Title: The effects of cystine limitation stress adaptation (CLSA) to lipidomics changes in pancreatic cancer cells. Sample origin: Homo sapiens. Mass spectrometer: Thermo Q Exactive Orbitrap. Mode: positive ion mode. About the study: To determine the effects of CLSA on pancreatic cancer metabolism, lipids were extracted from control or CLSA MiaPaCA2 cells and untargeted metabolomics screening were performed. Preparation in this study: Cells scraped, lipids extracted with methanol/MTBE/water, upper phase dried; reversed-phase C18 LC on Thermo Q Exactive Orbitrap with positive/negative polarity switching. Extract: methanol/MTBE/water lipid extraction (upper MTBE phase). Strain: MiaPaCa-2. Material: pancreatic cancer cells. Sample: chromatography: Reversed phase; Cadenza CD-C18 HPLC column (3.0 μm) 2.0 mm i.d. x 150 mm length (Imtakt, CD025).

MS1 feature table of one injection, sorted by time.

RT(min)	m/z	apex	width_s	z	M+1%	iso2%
25.48	960.822	1.6e6	13	-	-	-
25.48	868.758	1.1e6	13	-	-	-
25.48	932.790	7.5e5	26	-	-	-
25.48	378.300	5.7e5	66	-	-	-
25.48	860.696	5.7e5	12	-	-	-
25.54	698.608	2.5e6	12	1	50	-
25.54	880.715	1.1e6	10	-	-	-
25.54	149.023	9.4e5	283	-	-	-
25.59	760.585	5.0e6	12	1	45	-
25.59	884.710	2.4e6	12	1	61	-
25.59	786.600	1.3e6	19	-	-	-
25.59	838.751	8.1e5	16	-	-	-
25.59	746.606	7.6e5	22	-	-	-
25.59	748.623	4.0e5	19	-	-	-
25.63	790.669	1.5e6	16	-	-	-
25.63	839.754	8.4e5	16	-	-	-
25.63	164.143	7.4e5	22	-	-	-
25.69	728.655	4.9e6	12	-	-	-
25.69	644.561	2.4e6	12	-	-	-
25.69	858.692	1.4e6	12	-	-	-
25.69	829.652	1.4e6	16	-	-	-
25.69	700.624	1.1e6	9	-	-	-
25.69	316.212	9.4e5	135	-	-	-
25.69	906.732	7.7e5	12	1	67	-
25.69	304.248	7.7e5	15	-	-	-
25.69	141.091	4.9e5	25	-	-	-
25.74	626.609	3.0e6	15	1	48	-
25.74	694.635	2.0e6	13	-	-	-
25.74	710.702	1.6e6	10	-	-	-
25.74	450.270	9.3e5	19	-	-	-
25.74	186.113	4.9e5	54	-	-	-
25.74	342.264	4.8e5	34	-	-	-
25.74	320.171	3.9e5	25	-	-	-
25.80	913.818	5.4e6	12	1	75	-
25.80	834.679	4.8e6	12	1	66	-
25.80	874.654	4.8e6	15	1	50	-
25.80	856.715	3.5e6	19	1	49	-
25.80	358.222	8.2e5	25	-	-	-
25.80	168.175	8.0e5	47	-	-	-
25.80	168.138	7.7e5	28	-	-	-
